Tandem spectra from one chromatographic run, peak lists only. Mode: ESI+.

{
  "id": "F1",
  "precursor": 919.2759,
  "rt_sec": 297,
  "peaks": [[133.0817, 999], [177.1073, 543], [89.0573, 397], [124.0769, 315], [146.0894, 260], [102.0646, 243], [155.0944, 196], [221.1318, 166], [144.0720, 141], [166.0850, 124], [188.0982, 97], [175.0891, 88], [199.1200, 87], [87.0419, 86], [168.1014, 81], [131.0665, 73], [117.0881, 69], [80.0524, 68], [210.1098, 67], [232.1227, 66], [265.1556, 61], [134.0858, 57], [190.1133, 49], [113.0561, 48], [219.1149, 44], [254.1350, 40], [159.0974, 39], [243.1461, 36]]
}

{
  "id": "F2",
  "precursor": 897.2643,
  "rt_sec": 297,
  "peaks": [[133.0818, 999], [177.1063, 588], [89.0570, 455], [124.0767, 386], [146.0900, 263], [102.0643, 203], [168.1028, 162], [166.0846, 137], [221.1314, 134], [155.0955, 131], [144.0723, 125], [87.0420, 118], [117.0870, 104], [188.0973, 104], [131.0664, 88], [199.1198, 83], [175.0884, 71], [232.1216, 68], [219.1154, 66], [265.1548, 65], [190.1140, 65], [210.1088, 61], [178.1107, 61], [134.0848, 53], [895.7349, 53], [254.1359, 53], [73.0268, 51], [80.0523, 50]]
}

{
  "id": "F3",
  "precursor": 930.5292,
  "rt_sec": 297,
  "peaks": [[133.0817, 999], [177.1065, 599], [89.0571, 400], [124.0769, 320], [146.0893, 238], [102.0648, 198], [221.1320, 182], [166.0850, 153], [188.0969, 147], [144.0733, 137], [155.0948, 127], [168.1021, 106], [87.0420, 99], [80.0526, 98], [117.0872, 95], [175.0906, 95], [210.1107, 86], [134.0856, 83], [131.0662, 71], [199.1184, 66], [113.0561, 62], [232.1225, 58], [254.1352, 53], [190.1142, 52], [159.0975, 48], [265.1548, 48], [243.1437, 44], [309.1785, 42]]
}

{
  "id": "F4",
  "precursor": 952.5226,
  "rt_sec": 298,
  "peaks": [[133.0789, 999], [177.1032, 567], [89.0550, 412], [124.0739, 292], [146.0860, 237], [102.0625, 202], [166.0814, 177], [155.0912, 156], [144.0689, 146], [221.1265, 143], [188.0940, 116], [168.0986, 114], [87.0398, 108], [175.0862, 84], [117.0851, 84], [131.0629, 77], [950.7452, 67], [210.1063, 65], [134.0818, 65], [232.1182, 63], [265.1511, 61], [950.9997, 57], [199.1150, 55], [178.1055, 53], [80.0513, 53], [254.1289, 52], [190.1112, 51], [113.0533, 51]]
}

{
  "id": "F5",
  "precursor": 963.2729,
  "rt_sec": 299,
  "peaks": [[133.0788, 999], [177.1030, 532], [89.0554, 387], [124.0744, 272], [146.0856, 217], [144.0694, 190], [221.1280, 147], [188.0933, 143], [102.0621, 141], [155.0905, 139], [166.0822, 128], [168.0989, 127], [117.0844, 115], [210.1050, 112], [175.0859, 89], [131.0623, 83], [87.0406, 66], [134.0824, 64], [265.1495, 63], [254.1313, 60], [232.1174, 59], [190.1116, 58], [961.7407, 56], [199.1185, 54], [159.0936, 51], [219.1113, 47], [201.0993, 42], [309.1753, 38]]
}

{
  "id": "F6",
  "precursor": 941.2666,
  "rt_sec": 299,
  "peaks": [[133.0785, 999], [177.1029, 572], [89.0549, 424], [124.0734, 353], [102.0627, 239], [146.0864, 230], [221.1280, 225], [144.0693, 171], [155.0904, 150], [210.1068, 134], [166.0817, 130], [188.0926, 128], [175.0860, 120], [117.0854, 114], [168.0969, 111], [199.1160, 102], [87.0405, 102], [232.1172, 87], [134.0835, 85], [939.7295, 74], [178.1074, 71], [254.1292, 61], [265.1498, 55], [190.1113, 49], [131.0631, 48], [201.0980, 47], [80.0505, 44], [159.0914, 43]]
}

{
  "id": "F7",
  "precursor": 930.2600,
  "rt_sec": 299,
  "peaks": [[133.0789, 999], [177.1032, 576], [89.0553, 399], [124.0745, 361], [102.0622, 277], [166.0821, 267], [188.0953, 198], [144.0694, 196], [155.0913, 196], [146.0865, 193], [210.1082, 183], [221.1284, 163], [87.0387, 128], [80.0500, 124], [175.0857, 117], [199.1146, 110], [117.0853, 95], [178.1065, 91], [232.1171, 87], [168.0968, 87], [131.0632, 84], [254.1306, 84], [190.1091, 82], [113.0546, 63], [134.0822, 61], [928.7372, 56], [159.0920, 54], [219.1086, 53]]
}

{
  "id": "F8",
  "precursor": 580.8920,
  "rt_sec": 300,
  "peaks": [[133.0800, 999], [89.0560, 654], [124.0753, 480], [102.0631, 466], [177.1047, 413], [146.0873, 247], [80.0514, 208], [73.0258, 202], [87.0404, 128], [155.0924, 114], [144.0711, 111], [221.1284, 91], [58.0407, 87], [168.1001, 79], [134.0831, 59], [131.0631, 59], [481.2386, 52], [166.0828, 51], [117.0855, 47], [137.0570, 47], [525.2667, 46], [111.0677, 46], [569.2876, 46], [174.0649, 46], [175.0866, 45], [188.0948, 39], [90.0593, 37], [437.2153, 35]]
}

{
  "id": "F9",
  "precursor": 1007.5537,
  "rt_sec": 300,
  "peaks": [[133.0802, 999], [177.1042, 596], [89.0563, 364], [144.0708, 237], [166.0839, 233], [124.0751, 228], [146.0878, 195], [221.1298, 174], [102.0635, 147], [188.0961, 147], [232.1199, 124], [117.0859, 113], [175.0879, 103], [155.0930, 102], [131.0643, 101], [1006.0370, 95], [210.1084, 90], [134.0825, 81], [254.1310, 81], [87.0406, 72], [168.0998, 71], [265.1530, 70], [199.1152, 64], [159.0942, 64], [1005.7802, 63], [178.1060, 53], [190.1123, 52], [73.0262, 46]]
}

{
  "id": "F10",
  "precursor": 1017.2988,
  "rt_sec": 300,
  "peaks": [[133.0799, 999], [177.1043, 470], [89.0557, 381], [166.0829, 232], [188.0955, 227], [144.0699, 227], [124.0754, 195], [146.0872, 191], [221.1291, 139], [210.1066, 133], [102.0638, 130], [168.1000, 107], [117.0862, 107], [232.1190, 103], [87.0406, 96], [175.0894, 92], [155.0923, 92], [134.0836, 88], [265.1537, 82], [1017.3026, 76], [254.1303, 73], [199.1185, 66], [190.1141, 63], [276.1418, 60], [157.0779, 56], [131.0651, 56], [113.0552, 52], [201.1040, 46]]
}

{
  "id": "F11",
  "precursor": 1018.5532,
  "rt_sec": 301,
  "peaks": [[133.0800, 999], [177.1049, 599], [1018.5387, 390], [89.0557, 373], [124.0752, 279], [166.0834, 277], [221.1286, 253], [146.0872, 241], [188.0962, 235], [144.0706, 218], [102.0628, 172], [155.0933, 142], [232.1210, 126], [199.1169, 125], [1017.0359, 107], [131.0641, 102], [87.0403, 99], [175.0844, 94], [168.0989, 92], [117.0863, 86], [210.1062, 84], [254.1276, 80], [157.0789, 78], [159.0942, 77], [1016.7903, 73], [265.1545, 72], [1011.5278, 66], [219.1097, 65]]
}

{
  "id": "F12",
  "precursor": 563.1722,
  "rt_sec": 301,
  "peaks": [[133.0802, 999], [89.0559, 701], [124.0753, 554], [102.0634, 546], [177.1044, 429], [80.0514, 270], [146.0869, 241], [73.0258, 221], [87.0404, 141], [155.0921, 123], [144.0712, 117], [221.1284, 112], [58.0408, 111], [134.0826, 79], [111.0676, 77], [152.0553, 59], [166.0822, 58], [139.0460, 57], [137.0565, 55], [168.0996, 54], [277.0829, 52], [131.0629, 51], [90.0585, 48], [481.2397, 48], [525.2639, 48], [240.1012, 44], [178.1071, 41], [174.0645, 41]]
}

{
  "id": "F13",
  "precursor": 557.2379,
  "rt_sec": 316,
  "peaks": [[422.2079, 999], [448.1859, 441], [380.1622, 375], [292.1456, 363], [423.2119, 348], [250.0987, 244], [276.1142, 215], [449.1893, 147], [381.1653, 99], [133.0839, 96], [318.1597, 86], [293.1489, 79], [251.1032, 76], [318.1276, 64], [89.0607, 62], [557.2350, 56], [276.0802, 54], [302.0990, 48], [362.1596, 47], [424.2122, 46], [379.1516, 41], [406.1385, 39], [306.1233, 36], [555.2253, 35], [404.1965, 35], [363.1582, 34], [277.1200, 34], [108.0436, 30]]
}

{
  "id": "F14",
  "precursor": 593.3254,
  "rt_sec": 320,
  "peaks": [[180.0999, 999], [303.1674, 517], [343.1618, 232], [133.0845, 164], [344.1691, 140], [124.0769, 136], [468.2443, 121], [89.0591, 95], [304.1731, 94], [181.1033, 74], [102.0682, 72], [177.1094, 72], [166.0868, 45], [196.0899, 43], [469.2508, 42], [146.0917, 39], [164.0669, 35], [188.1010, 34], [73.0288, 32], [134.0905, 29], [144.0794, 28]]
}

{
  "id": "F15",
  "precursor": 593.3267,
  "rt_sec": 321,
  "peaks": [[180.0996, 999], [303.1663, 513], [343.1607, 182], [344.1715, 127], [133.0847, 116], [304.1717, 113], [124.0759, 97], [102.0649, 84], [468.2391, 71], [181.1018, 63], [144.0758, 56], [469.2455, 51], [166.0878, 49], [177.1097, 46], [89.0608, 37], [146.0912, 35], [90.0630, 30], [199.0885, 27]]
}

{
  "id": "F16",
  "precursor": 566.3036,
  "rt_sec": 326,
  "peaks": [[566.3008, 999], [548.2933, 110], [152.0600, 40], [166.0865, 40], [177.1112, 36], [124.0795, 30], [549.3076, 27]]
}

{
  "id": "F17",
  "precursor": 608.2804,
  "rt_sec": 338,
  "peaks": [[492.3070, 999], [493.3071, 322], [339.2656, 248], [321.2565, 136], [133.0862, 135], [236.0918, 112], [161.1327, 98], [215.1780, 88], [177.1151, 81], [89.0578, 78], [149.1316, 76], [154.0487, 73], [322.2579, 69], [144.0782, 67], [218.0758, 67], [203.1383, 62], [135.1152, 60], [297.2489, 58], [340.2705, 55], [105.0693, 55], [229.1562, 54], [243.2062, 53], [382.1985, 53], [166.0868, 53]]
}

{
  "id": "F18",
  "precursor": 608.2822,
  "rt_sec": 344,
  "peaks": [[492.3062, 999], [493.3094, 374], [339.2625, 290], [236.0907, 139], [340.2688, 136], [321.2524, 127], [133.0862, 120], [154.0461, 120], [229.1570, 116], [215.1735, 112], [203.1398, 100], [330.1649, 93], [147.1159, 84], [250.1076, 81], [175.1443, 73], [494.3119, 67], [135.1146, 65], [382.1934, 64], [102.0714, 61], [322.2596, 57], [146.0913, 55], [243.1689, 55], [397.2153, 55]]
}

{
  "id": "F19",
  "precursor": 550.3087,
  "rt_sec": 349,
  "peaks": [[550.3069, 999], [532.3044, 113], [548.2969, 83], [89.0595, 42]]
}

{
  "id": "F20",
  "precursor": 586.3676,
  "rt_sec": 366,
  "peaks": [[532.3360, 999], [533.3396, 445], [278.1357, 270], [379.2952, 243], [145.0990, 143], [159.1129, 126], [213.1623, 120], [380.3017, 114], [199.1456, 107], [530.3212, 102], [253.1919, 95], [550.3455, 87], [241.1895, 80], [227.1787, 78], [558.0125, 77], [255.2077, 76], [171.1144, 65], [424.2468, 64], [260.1277, 61], [534.3414, 58], [281.2231, 55], [514.3247, 51], [136.0388, 49], [131.0839, 47], [279.1392, 43], [304.1531, 42], [191.1400, 40], [422.2264, 40]]
}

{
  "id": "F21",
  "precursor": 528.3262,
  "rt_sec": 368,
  "peaks": [[492.3056, 999], [339.2643, 383], [493.3085, 366], [236.0885, 217], [321.2545, 173], [215.1773, 142], [340.2693, 109], [229.1561, 95], [135.1152, 79], [201.1615, 77], [218.0785, 77], [161.1304, 76], [382.1958, 73], [177.1253, 69], [322.2589, 65], [154.0477, 63], [149.1300, 60], [494.3100, 60], [147.1149, 59], [187.1453, 59], [229.1920, 58], [211.1452, 56], [297.2555, 56], [295.2395, 49], [136.0379, 49], [121.0994, 48], [133.0993, 47], [243.1716, 46]]
}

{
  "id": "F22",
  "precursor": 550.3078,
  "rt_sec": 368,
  "peaks": [[550.3078, 999], [532.2972, 172], [533.3007, 73], [548.2686, 33], [492.3057, 29], [339.2617, 16], [493.3089, 14], [514.2872, 12], [534.2959, 11], [515.2866, 10], [530.2568, 10], [510.1496, 9], [538.2800, 8], [494.3143, 7], [522.2858, 7], [396.2131, 6], [321.2429, 6]]
}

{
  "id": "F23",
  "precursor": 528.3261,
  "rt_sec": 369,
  "peaks": [[492.3055, 999], [339.2652, 414], [493.3086, 393], [236.0884, 251], [321.2543, 182], [215.1768, 165], [340.2682, 119], [135.1151, 107], [229.1554, 105], [161.1307, 96], [201.1615, 93], [149.1303, 91], [147.1153, 84], [382.1975, 78], [218.0787, 78], [154.0486, 76], [229.1917, 74], [211.1458, 73], [177.1255, 71], [297.2551, 68], [136.0377, 63], [175.1469, 60], [295.2392, 60], [121.0997, 57], [494.3112, 56], [322.2580, 55], [133.0992, 54], [330.1674, 53]]
}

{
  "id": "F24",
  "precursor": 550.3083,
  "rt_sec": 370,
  "peaks": [[550.3077, 999], [532.2965, 234], [533.3013, 64], [492.3052, 42], [548.2714, 33], [493.3079, 24], [339.2625, 23], [534.3033, 21], [236.0899, 12], [510.1491, 12], [531.2536, 10], [530.2506, 9], [514.2842, 9], [521.2787, 9], [402.1056, 9], [215.1764, 8], [520.2684, 7], [520.7908, 7], [522.2816, 7], [397.2706, 7], [135.1104, 6], [201.1613, 6], [340.2712, 6], [243.1692, 6], [541.2947, 6], [529.2930, 6], [136.0398, 6], [187.1464, 5]]
}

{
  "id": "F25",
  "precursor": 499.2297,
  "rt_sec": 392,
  "peaks": [[380.1985, 999], [338.1500, 573], [406.1777, 509], [381.2008, 258], [320.1408, 190], [407.1819, 126], [238.0983, 117], [339.1568, 92], [346.1145, 58], [321.1434, 53], [306.1199, 44], [280.1494, 41], [337.1451, 38], [382.2066, 37], [378.1863, 32], [278.1303, 31], [292.1450, 31], [404.1589, 29], [408.1708, 25], [120.0435, 25], [237.0903, 24], [264.1180, 23], [276.1122, 23], [405.1739, 20]]
}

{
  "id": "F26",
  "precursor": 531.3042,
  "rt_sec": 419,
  "peaks": [[494.3210, 999], [457.0461, 410], [529.3065, 337]]
}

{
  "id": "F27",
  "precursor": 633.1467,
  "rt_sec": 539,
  "peaks": [[633.1487, 999], [357.0667, 104], [287.0041, 50]]
}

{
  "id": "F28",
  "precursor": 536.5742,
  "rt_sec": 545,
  "peaks": [[536.5766, 999], [282.2744, 67], [312.3240, 49]]
}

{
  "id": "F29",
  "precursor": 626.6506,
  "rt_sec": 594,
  "peaks": [[623.0292, 999], [624.0311, 769], [541.0057, 189], [559.0165, 93], [625.0270, 89], [190.9003, 78], [622.0316, 71], [478.9862, 66], [542.0086, 53], [477.9888, 46], [475.9909, 45], [539.9948, 41], [394.9680, 40], [479.9912, 39], [560.0190, 35], [456.9902, 34], [393.9662, 32], [476.9940, 31], [289.9384, 31], [455.9831, 30], [243.9434, 27], [331.9603, 24], [414.9841, 24]]
}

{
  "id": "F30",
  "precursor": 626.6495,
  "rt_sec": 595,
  "peaks": [[623.0283, 999], [624.0332, 741], [541.0085, 138], [622.0306, 93], [559.0132, 83], [625.0352, 82], [542.0098, 72], [540.0079, 71], [478.9907, 57], [477.9857, 42], [289.9406, 40], [476.9910, 37], [331.9552, 36], [394.9732, 33], [413.9800, 32], [351.9598, 30], [560.0240, 29], [332.9508, 26], [476.0119, 25], [414.9767, 23], [415.9697, 22], [393.9646, 21], [246.9246, 21], [456.9844, 21]]
}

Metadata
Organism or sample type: Homo sapiens
Mass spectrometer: impact
Material: feces
Clinical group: ulcerative colitis
Treatment: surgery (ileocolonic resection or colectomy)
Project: SEED Grants - IBD Fecal
Keywords: GNPS, IBD, Fecal, Metabolomics
